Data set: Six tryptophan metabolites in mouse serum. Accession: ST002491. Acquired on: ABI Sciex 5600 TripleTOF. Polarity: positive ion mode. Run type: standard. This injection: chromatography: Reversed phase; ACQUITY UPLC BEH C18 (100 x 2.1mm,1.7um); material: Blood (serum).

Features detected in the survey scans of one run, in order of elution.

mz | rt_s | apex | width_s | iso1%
183.103 | 632 | 6.5e1 | 21 | -
54.497 | 632 | 6.2e1 | 21 | -
109.100 | 632 | 5.8e1 | 12 | -
432.275 | 634 | 9.7e1 | 21 | -
111.009 | 634 | 6.7e1 | 14 | -
213.145 | 637 | 1.1e3 | 10 | -
313.153 | 637 | 3.0e2 | 19 | -
355.108 | 637 | 1.2e2 | 78 | -
332.212 | 639 | 9.8e1 | 29 | -
299.183 | 639 | 7.3e1 | 29 | -
429.243 | 642 | 1.8e2 | 38 | -
250.177 | 642 | 1.4e2 | 17 | -
307.152 | 642 | 1.3e2 | 33 | -
279.118 | 642 | 1.1e2 | 43 | -
225.147 | 642 | 9.1e1 | 40 | -
271.115 | 642 | 9.1e1 | 36 | -
215.090 | 642 | 8.9e1 | 33 | -
352.234 | 642 | 7.5e1 | 14 | -
358.201 | 644 | 3.7e2 | 14 | -
145.929 | 644 | 3.7e2 | 19 | -
336.127 | 644 | 3.4e2 | 10 | -
114.970 | 644 | 3.0e2 | 48 | -
125.962 | 644 | 3.0e2 | 10 | -
258.886 | 644 | 2.6e2 | 76 | -
201.072 | 644 | 2.6e2 | 14 | -
123.099 | 644 | 2.6e2 | 14 | -
371.101 | 644 | 2.4e2 | 43 | -
207.136 | 644 | 2.4e2 | 12 | -
337.223 | 644 | 2.3e2 | 31 | -
309.166 | 644 | 2.0e2 | 10 | -
481.262 | 644 | 1.9e2 | 14 | -
341.094 | 644 | 1.7e2 | 78 | -
314.905 | 644 | 1.5e2 | 10 | -
308.204 | 644 | 1.5e2 | 21 | -
186.984 | 644 | 1.3e2 | 31 | -
285.280 | 644 | 1.2e2 | 50 | -
111.079 | 644 | 1.1e2 | 26 | -
115.940 | 644 | 1.1e2 | 24 | -
70.991 | 644 | 9.5e1 | 152 | -
112.006 | 644 | 9.0e1 | 40 | -
237.112 | 644 | 8.8e1 | 33 | -
172.957 | 644 | 8.4e1 | 21 | -
153.053 | 644 | 7.9e1 | 40 | -
56.942 | 644 | 6.9e1 | 17 | -
495.313 | 646 | 5.1e1 | 24 | -
181.084 | 646 | 4.3e1 | 14 | -
55.008 | 649 | 3.1e2 | 107 | -
365.192 | 649 | 1.1e2 | 14 | -
385.218 | 649 | 7.6e1 | 14 | -
144.982 | 649 | 7.4e1 | 17 | -
306.893 | 649 | 6.0e1 | 17 | -
227.125 | 651 | 5.2e2 | 10 | -
245.099 | 651 | 1.2e2 | 21 | -
353.231 | 651 | 9.7e1 | 14 | -
303.883 | 653 | 2.1e2 | 43 | -
309.226 | 653 | 1.6e2 | 43 | -
317.138 | 653 | 1.5e2 | 24 | -
333.203 | 653 | 1.5e2 | 29 | -
293.197 | 653 | 1.4e2 | 14 | -
327.178 | 653 | 1.3e2 | 45 | -
286.134 | 653 | 1.1e2 | 31 | -
337.165 | 653 | 1.0e2 | 24 | -
160.961 | 653 | 9.9e1 | 40 | -
367.211 | 653 | 9.2e1 | 26 | -
377.093 | 653 | 8.9e1 | 21 | -
101.060 | 653 | 8.3e1 | 64 | -
283.152 | 653 | 7.7e1 | 36 | -
285.881 | 653 | 7.4e1 | 24 | -
230.890 | 653 | 7.3e1 | 26 | -
183.064 | 653 | 6.7e1 | 29 | -
261.109 | 656 | 7.5e2 | 12 | -
805.547 | 656 | 2.5e2 | 14 | -
369.191 | 656 | 2.1e2 | 21 | -
293.136 | 656 | 2.1e2 | 7 | -
467.320 | 656 | 2.1e2 | 12 | -
848.533 | 656 | 2.0e2 | 19 | -
349.184 | 656 | 1.8e2 | 33 | -
291.158 | 656 | 1.6e2 | 21 | -
139.075 | 656 | 1.5e2 | 21 | -
151.035 | 656 | 1.4e2 | 12 | -
103.956 | 656 | 1.3e2 | 29 | -
384.306 | 656 | 1.2e2 | 17 | -
277.177 | 656 | 1.2e2 | 43 | -
161.096 | 656 | 1.1e2 | 76 | -
327.080 | 656 | 1.0e2 | 14 | -
69.044 | 656 | 8.6e1 | 112 | -
213.888 | 656 | 8.1e1 | 24 | -
94.965 | 656 | 6.7e1 | 38 | -
195.137 | 656 | 5.8e1 | 21 | -
181.122 | 658 | 5.6e1 | 14 | -
313.162 | 661 | 2.7e2 | 45 | -
291.114 | 661 | 1.5e2 | 10 | -
275.164 | 661 | 9.4e1 | 45 | -
294.862 | 663 | 8.3e1 | 86 | -
233.151 | 665 | 3.5e2 | 10 | -
309.129 | 665 | 2.7e2 | 31 | -
272.156 | 665 | 1.2e2 | 17 | -
307.118 | 665 | 1.0e2 | 33 | -
237.107 | 665 | 1.0e2 | 19 | -
496.338 | 665 | 9.3e1 | 17 | -
139.963 | 665 | 9.3e1 | 62 | -
233.077 | 665 | 9.0e1 | 83 | -
251.126 | 665 | 9.0e1 | 97 | -
360.205 | 665 | 8.0e1 | 21 | -
373.219 | 668 | 7.6e2 | 26 | -
339.174 | 668 | 2.4e2 | 14 | -
265.142 | 668 | 2.4e2 | 17 | -
288.919 | 668 | 2.3e2 | 19 | -
388.249 | 668 | 1.8e2 | 33 | -
341.197 | 668 | 1.7e2 | 10 | -
67.522 | 668 | 1.5e2 | 14 | -
351.212 | 668 | 1.4e2 | 26 | -
87.924 | 668 | 1.3e2 | 38 | -
153.054 | 668 | 1.2e2 | 12 | -
200.096 | 668 | 1.1e2 | 31 | -
204.098 | 668 | 9.5e1 | 45 | -
171.099 | 668 | 8.7e1 | 33 | -
385.186 | 668 | 7.8e1 | 14 | -
169.123 | 668 | 7.7e1 | 36 | -
73.028 | 668 | 6.8e1 | 36 | -
54.497 | 668 | 5.9e1 | 24 | -
351.238 | 670 | 2.5e2 | 24 | -
295.152 | 670 | 1.1e2 | 57 | -
425.171 | 670 | 9.0e1 | 21 | -
283.181 | 670 | 8.3e1 | 21 | -
406.744 | 670 | 5.4e1 | 26 | -
149.023 | 672 | 3.6e2 | 14 | -
368.267 | 672 | 2.1e2 | 19 | -
415.231 | 672 | 1.8e2 | 26 | -
245.078 | 672 | 1.7e2 | 21 | -
249.185 | 672 | 1.3e2 | 55 | -
287.145 | 672 | 1.2e2 | 17 | -
289.126 | 672 | 1.1e2 | 14 | -
191.104 | 672 | 1.0e2 | 21 | -
239.127 | 672 | 9.6e1 | 59 | -
223.989 | 672 | 9.0e1 | 50 | -
187.925 | 672 | 8.4e1 | 45 | -
357.190 | 675 | 1.6e2 | 21 | -
442.340 | 675 | 1.4e2 | 17 | -
344.147 | 675 | 1.2e2 | 17 | -
273.102 | 675 | 9.9e1 | 14 | -
210.937 | 675 | 6.7e1 | 14 | -
373.100 | 675 | 5.6e1 | 19 | -
271.093 | 677 | 7.4e2 | 10 | -
294.170 | 677 | 2.7e2 | 12 | -
193.120 | 677 | 1.7e2 | 12 | -
395.264 | 677 | 1.6e2 | 33 | -
253.180 | 677 | 1.5e2 | 14 | -
285.278 | 677 | 1.2e2 | 31 | -
235.129 | 677 | 9.1e1 | 45 | -
235.167 | 677 | 9.1e1 | 36 | -
262.858 | 677 | 9.0e1 | 57 | -
382.276 | 677 | 8.9e1 | 21 | -
367.210 | 677 | 8.4e1 | 29 | -
336.223 | 677 | 7.7e1 | 40 | -
112.006 | 677 | 6.1e1 | 24 | -
447.291 | 680 | 5.6e2 | 17 | 30
781.558 | 680 | 5.2e2 | 26 | -
359.204 | 680 | 4.6e2 | 24 | -
309.224 | 680 | 4.4e2 | 33 | -
425.311 | 680 | 4.3e2 | 12 | -
325.160 | 680 | 3.1e2 | 10 | -
544.344 | 680 | 3.0e2 | 14 | -
215.090 | 680 | 2.7e2 | 14 | -
476.301 | 680 | 2.3e2 | 19 | -
808.592 | 680 | 2.0e2 | 21 | -
400.271 | 680 | 2.0e2 | 21 | -
265.176 | 680 | 2.0e2 | 10 | -
442.336 | 680 | 1.8e2 | 21 | -
234.098 | 680 | 1.7e2 | 14 | -
325.199 | 680 | 1.5e2 | 19 | -
156.041 | 680 | 1.4e2 | 19 | -
153.126 | 680 | 1.4e2 | 50 | -
101.964 | 680 | 1.4e2 | 10 | -
249.146 | 680 | 1.4e2 | 52 | -
353.159 | 680 | 1.3e2 | 31 | -
263.162 | 680 | 1.3e2 | 62 | -
153.092 | 680 | 1.2e2 | 14 | -
209.153 | 680 | 8.2e1 | 10 | -
500.275 | 682 | 1.2e2 | 40 | -
351.233 | 684 | 2.6e2 | 36 | -
140.995 | 684 | 1.1e2 | 59 | -
526.297 | 684 | 1.1e2 | 24 | -
381.188 | 684 | 8.6e1 | 31 | -
204.101 | 687 | 1.3e2 | 12 | -
432.275 | 687 | 1.0e2 | 24 | -
397.227 | 687 | 9.3e1 | 17 | -
251.163 | 687 | 8.7e1 | 14 | -
209.115 | 687 | 8.4e1 | 62 | -
484.354 | 687 | 8.1e1 | 19 | -
547.346 | 687 | 6.0e1 | 24 | -
129.052 | 687 | 6.0e1 | 17 | -
260.887 | 687 | 4.1e1 | 24 | -
281.051 | 689 | 1.2e3 | 7 | -
393.296 | 689 | 2.7e2 | 45 | -
303.886 | 689 | 1.7e2 | 52 | -
372.101 | 689 | 1.7e2 | 24 | -
321.199 | 689 | 1.6e2 | 17 | -
275.125 | 689 | 1.6e2 | 10 | -
311.180 | 689 | 1.5e2 | 10 | -
371.206 | 689 | 1.4e2 | 24 | -
225.912 | 689 | 1.4e2 | 24 | -
505.335 | 689 | 1.3e2 | 19 | -
243.884 | 689 | 1.2e2 | 97 | -
239.163 | 689 | 1.2e2 | 24 | -
382.240 | 689 | 1.1e2 | 14 | -
454.301 | 689 | 1.1e2 | 24 | -
153.053 | 689 | 9.9e1 | 29 | -
123.080 | 689 | 9.7e1 | 14 | -
299.182 | 689 | 9.4e1 | 10 | -
252.161 | 689 | 8.3e1 | 17 | -
57.934 | 689 | 5.9e1 | 14 | -
356.279 | 691 | 8.2e1 | 17 | -
305.129 | 694 | 3.9e2 | 10 | -
259.122 | 694 | 2.0e2 | 17 | -
130.065 | 694 | 1.5e2 | 14 | -
349.184 | 696 | 1.8e2 | 24 | -
536.167 | 696 | 9.7e1 | 24 | -
341.159 | 699 | 3.0e2 | 24 | -
261.105 | 699 | 1.8e2 | 17 | -
293.135 | 699 | 1.2e2 | 14 | -
426.311 | 701 | 2.1e2 | 10 | -
275.888 | 701 | 1.7e2 | 33 | -
303.883 | 701 | 1.5e2 | 21 | -
345.189 | 701 | 1.2e2 | 24 | -
311.148 | 701 | 1.2e2 | 48 | -
309.206 | 701 | 1.0e2 | 14 | -
245.099 | 701 | 9.2e1 | 31 | -
306.894 | 701 | 7.0e1 | 14 | -
321.166 | 703 | 3.6e2 | 14 | -
223.131 | 703 | 2.8e2 | 12 | -
357.186 | 703 | 2.6e2 | 36 | -
279.158 | 703 | 2.3e2 | 17 | -
239.158 | 703 | 2.3e2 | 17 | -
209.934 | 703 | 2.0e2 | 10 | -
227.125 | 703 | 1.8e2 | 21 | -
219.897 | 703 | 1.8e2 | 17 | -
87.936 | 703 | 1.6e2 | 36 | -
139.987 | 703 | 1.5e2 | 12 | -
385.215 | 703 | 1.4e2 | 40 | -
484.347 | 703 | 1.2e2 | 26 | -
281.135 | 703 | 1.1e2 | 24 | -
316.179 | 703 | 1.0e2 | 26 | -
120.968 | 703 | 9.2e1 | 57 | -
240.194 | 703 | 8.7e1 | 45 | -
97.954 | 703 | 8.3e1 | 50 | -
211.169 | 706 | 3.3e2 | 21 | -
193.159 | 706 | 2.6e2 | 21 | -
175.148 | 706 | 1.2e2 | 19 | -
267.158 | 706 | 1.1e2 | 21 | -
305.158 | 708 | 2.0e2 | 69 | -
542.321 | 708 | 1.1e2 | 26 | -
158.154 | 710 | 8.2e2 | 12 | -
313.143 | 710 | 2.3e2 | 83 | -
311.184 | 710 | 1.5e2 | 21 | -
273.253 | 713 | 3.3e2 | 17 | -
279.094 | 713 | 3.2e2 | 26 | -
809.587 | 713 | 3.0e2 | 17 | -
387.236 | 713 | 3.0e2 | 14 | -
268.188 | 713 | 2.8e2 | 21 | -
367.207 | 713 | 2.8e2 | 19 | -
213.146 | 713 | 2.6e2 | 19 | -
133.929 | 713 | 2.6e2 | 86 | -
275.162 | 713 | 2.5e2 | 17 | -
235.169 | 713 | 2.3e2 | 10 | -
116.070 | 713 | 2.1e2 | 76 | -
417.244 | 713 | 2.0e2 | 52 | -
91.504 | 713 | 1.8e2 | 12 | -
53.844 | 713 | 1.7e2 | 188 | -
242.884 | 713 | 1.7e2 | 26 | -
569.339 | 713 | 1.6e2 | 21 | -
167.143 | 713 | 1.5e2 | 29 | -
323.183 | 713 | 1.4e2 | 90 | -
134.081 | 713 | 1.2e2 | 102 | -
453.306 | 713 | 1.1e2 | 21 | -
117.959 | 713 | 9.1e1 | 133 | -
171.099 | 713 | 7.8e1 | 36 | -
521.343 | 715 | 5.6e2 | 12 | -
217.104 | 715 | 4.9e2 | 29 | -
367.269 | 715 | 3.9e2 | 14 | -
255.120 | 715 | 3.4e2 | 12 | -
875.500 | 715 | 3.4e2 | 12 | -
445.277 | 715 | 2.8e2 | 17 | -
219.899 | 715 | 2.2e2 | 14 | -
185.077 | 715 | 2.1e2 | 24 | -
256.080 | 715 | 2.1e2 | 10 | -
441.207 | 715 | 2.1e2 | 26 | -
179.106 | 715 | 2.0e2 | 24 | -
257.074 | 715 | 1.8e2 | 19 | -
393.210 | 715 | 1.8e2 | 29 | -
418.251 | 715 | 1.5e2 | 17 | -
407.250 | 718 | 1.5e2 | 33 | -
263.161 | 718 | 9.5e1 | 24 | -
339.179 | 720 | 4.9e2 | 14 | -
225.148 | 720 | 3.5e2 | 14 | -
247.131 | 720 | 1.6e2 | 19 | -
371.315 | 720 | 1.2e2 | 76 | -
356.280 | 720 | 1.1e2 | 12 | -
341.315 | 725 | 6.1e2 | 7 | -
267.156 | 725 | 3.6e2 | 36 | -
393.295 | 725 | 3.4e2 | 48 | -
373.184 | 725 | 2.4e2 | 26 | -
371.201 | 725 | 2.4e2 | 10 | -
872.539 | 725 | 2.1e2 | 10 | -
412.282 | 727 | 4.1e2 | 21 | -
293.137 | 727 | 3.2e2 | 14 | -
184.058 | 727 | 2.7e2 | 169 | -
365.194 | 727 | 2.4e2 | 24 | -
425.170 | 727 | 2.3e2 | 19 | -
403.270 | 727 | 2.2e2 | 26 | -
297.164 | 727 | 2.1e2 | 12 | -
277.141 | 727 | 1.7e2 | 17 | -
277.177 | 727 | 1.5e2 | 33 | -
343.173 | 729 | 4.8e2 | 45 | -
299.147 | 729 | 3.1e2 | 50 | -
243.120 | 729 | 3.0e2 | 24 | -
173.078 | 729 | 2.3e2 | 143 | -
481.266 | 729 | 2.2e2 | 21 | -
313.904 | 729 | 2.1e2 | 50 | -
214.179 | 729 | 2.0e2 | 26 | -
237.147 | 729 | 1.9e2 | 57 | -
309.169 | 729 | 1.7e2 | 24 | -
369.190 | 729 | 1.3e2 | 24 | -
335.125 | 732 | 5.9e2 | 107 | -
757.562 | 732 | 3.6e2 | 17 | -
333.203 | 732 | 3.5e2 | 52 | -
241.884 | 732 | 3.1e2 | 57 | -
309.225 | 732 | 2.8e2 | 19 | -
329.157 | 732 | 2.7e2 | 52 | -
253.178 | 732 | 2.6e2 | 62 | -
291.157 | 732 | 2.2e2 | 17 | -
287.144 | 732 | 2.1e2 | 10 | -
387.197 | 732 | 2.1e2 | 29 | -
410.277 | 732 | 2.0e2 | 19 | -
269.137 | 732 | 1.8e2 | 14 | -
243.884 | 732 | 1.3e2 | 26 | -
505.332 | 737 | 2.8e2 | 21 | -
847.499 | 737 | 1.6e2 | 14 | -
195.101 | 737 | 1.5e2 | 48 | -
332.206 | 739 | 1.0e3 | 7 | -
351.211 | 739 | 7.1e2 | 14 | -
294.203 | 739 | 6.4e2 | 12 | -
431.260 | 739 | 5.6e2 | 24 | -
113.059 | 739 | 5.2e2 | 24 | -
426.305 | 739 | 3.8e2 | 21 | -
288.252 | 739 | 3.2e2 | 17 | -
308.208 | 739 | 3.1e2 | 31 | -
403.189 | 739 | 2.5e2 | 19 | -
69.012 | 739 | 2.1e2 | 26 | -
191.104 | 739 | 1.5e2 | 12 | -
432.276 | 741 | 2.9e2 | 45 | -
279.158 | 744 | 2.8e2 | 31 | -
332.209 | 746 | 4.2e2 | 21 | -
503.296 | 746 | 4.0e2 | 7 | -
542.326 | 746 | 2.6e2 | 17 | -
223.064 | 748 | 1.0e3 | 10 | -
569.342 | 748 | 6.8e2 | 17 | -
325.199 | 748 | 3.8e2 | 12 | -
327.177 | 748 | 2.8e2 | 17 | -
321.169 | 748 | 1.7e2 | 12 | -
251.180 | 751 | 5.7e2 | 17 | -
221.153 | 751 | 5.4e2 | 12 | -
524.306 | 751 | 5.0e2 | 19 | -
899.495 | 751 | 4.9e2 | 12 | -
313.163 | 751 | 4.3e2 | 29 | -
417.246 | 751 | 4.0e2 | 10 | -
285.131 | 751 | 4.0e2 | 48 | -
239.164 | 751 | 3.7e2 | 19 | -
150.128 | 751 | 3.6e2 | 24 | -
186.222 | 751 | 3.5e2 | 62 | -
293.175 | 751 | 2.1e2 | 21 | -
261.111 | 751 | 1.8e2 | 36 | -
269.138 | 751 | 1.7e2 | 14 | -
369.224 | 753 | 5.1e2 | 29 | -
263.161 | 753 | 2.4e2 | 21 | -
335.220 | 756 | 5.2e2 | 48 | -
873.549 | 756 | 4.5e2 | 21 | -
311.218 | 756 | 3.0e2 | 19 | -
321.240 | 756 | 1.9e2 | 24 | -
249.147 | 756 | 1.8e2 | 14 | -
309.205 | 758 | 5.2e2 | 31 | -
353.227 | 758 | 4.2e2 | 31 | -
828.548 | 760 | 3.7e2 | 29 | -
307.187 | 760 | 3.2e2 | 43 | -
115.963 | 760 | 2.7e2 | 55 | -
786.537 | 763 | 7.5e2 | 10 | -
651.438 | 763 | 6.3e2 | 14 | -
672.418 | 763 | 4.9e2 | 17 | -
432.278 | 763 | 2.9e2 | 24 | -
846.542 | 765 | 8.4e2 | 17 | -
864.526 | 765 | 7.1e2 | 24 | -
856.502 | 765 | 5.9e2 | 19 | -
859.491 | 765 | 3.8e2 | 14 | -
329.005 | 767 | 1.2e3 | 10 | -
756.151 | 767 | 1.1e3 | 19 | -
327.007 | 767 | 1.1e3 | 7 | -
791.560 | 767 | 9.9e2 | 19 | -
333.167 | 767 | 7.0e2 | 10 | -
569.336 | 767 | 6.7e2 | 14 | -
790.036 | 767 | 5.3e2 | 17 | -
